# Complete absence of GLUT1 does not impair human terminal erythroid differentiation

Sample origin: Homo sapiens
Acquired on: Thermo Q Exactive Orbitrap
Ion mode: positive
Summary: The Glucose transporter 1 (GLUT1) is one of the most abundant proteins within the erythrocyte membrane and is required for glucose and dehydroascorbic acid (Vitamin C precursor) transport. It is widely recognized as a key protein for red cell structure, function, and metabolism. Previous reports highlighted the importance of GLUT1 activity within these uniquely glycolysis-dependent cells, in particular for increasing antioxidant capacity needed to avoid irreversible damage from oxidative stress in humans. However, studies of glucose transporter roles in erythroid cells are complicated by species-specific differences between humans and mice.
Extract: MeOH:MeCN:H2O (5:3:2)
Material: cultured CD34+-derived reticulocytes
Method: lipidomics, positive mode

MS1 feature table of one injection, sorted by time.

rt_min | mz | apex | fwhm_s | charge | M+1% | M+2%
3.68 | 769.6733 | 6.7e4 | 17 | 1 | 66 | -
3.70 | 424.3633 | 2.5e4 | 43 | - | - | -
3.70 | 809.5880 | 2.5e4 | 8 | - | - | -
3.70 | 182.1176 | 2.3e4 | 18 | - | - | -
3.70 | 178.1226 | 2.3e4 | 21 | - | - | -
3.70 | 283.2265 | 2.2e4 | 9 | - | - | -
3.70 | 314.1466 | 2.2e4 | 16 | - | - | -
3.70 | 237.2212 | 2.2e4 | 33 | - | - | -
3.72 | 559.4931 | 4.9e4 | 67 | - | - | -
3.72 | 363.2527 | 4.3e4 | 103 | - | - | -
3.72 | 546.9553 | 2.7e4 | 47 | - | - | -
3.72 | 270.1699 | 2.1e4 | 26 | - | - | -
3.74 | 265.2162 | 2.7e4 | 44 | - | - | -
3.74 | 235.2056 | 2.1e4 | 9 | - | - | -
3.77 | 179.1430 | 3.2e4 | 81 | - | - | -
3.77 | 309.2270 | 2.3e4 | 22 | - | - | -
3.77 | 665.4594 | 2.1e4 | 9 | - | - | -
3.77 | 327.0081 | 1.9e4 | 12 | - | - | -
3.79 | 493.4078 | 4.0e4 | 77 | - | - | -
3.79 | 173.1173 | 2.2e4 | 30 | - | - | -
3.79 | 460.2894 | 2.1e4 | 13 | - | - | -
3.79 | 401.1956 | 2.1e4 | 12 | - | - | -
3.81 | 479.3924 | 8.9e4 | 101 | - | - | -
3.81 | 139.1117 | 4.3e4 | 94 | - | - | -
3.81 | 432.2456 | 3.9e4 | 78 | - | - | -
3.81 | 420.2636 | 3.3e4 | 85 | - | - | -
3.81 | 163.1116 | 3.2e4 | 97 | - | - | -
3.81 | 210.1487 | 2.7e4 | 22 | - | - | -
3.81 | 259.1903 | 2.5e4 | 33 | - | - | -
3.81 | 225.1849 | 2.4e4 | 47 | - | - | -
3.81 | 149.1325 | 2.3e4 | 12 | - | - | -
3.81 | 147.1167 | 2.2e4 | 20 | - | - | -
3.83 | 171.1015 | 7.1e4 | 90 | - | - | -
3.83 | 183.0781 | 6.4e4 | 118 | - | - | -
3.83 | 207.1380 | 3.6e4 | 91 | - | - | -
3.83 | 302.1961 | 2.7e4 | 24 | - | - | -
3.83 | 300.1805 | 2.4e4 | 12 | - | - | -
3.83 | 391.2576 | 2.3e4 | 25 | - | - | -
3.83 | 458.3468 | 2.0e4 | 8 | - | - | -
3.85 | 268.9983 | 1.3e5 | 74 | - | - | -
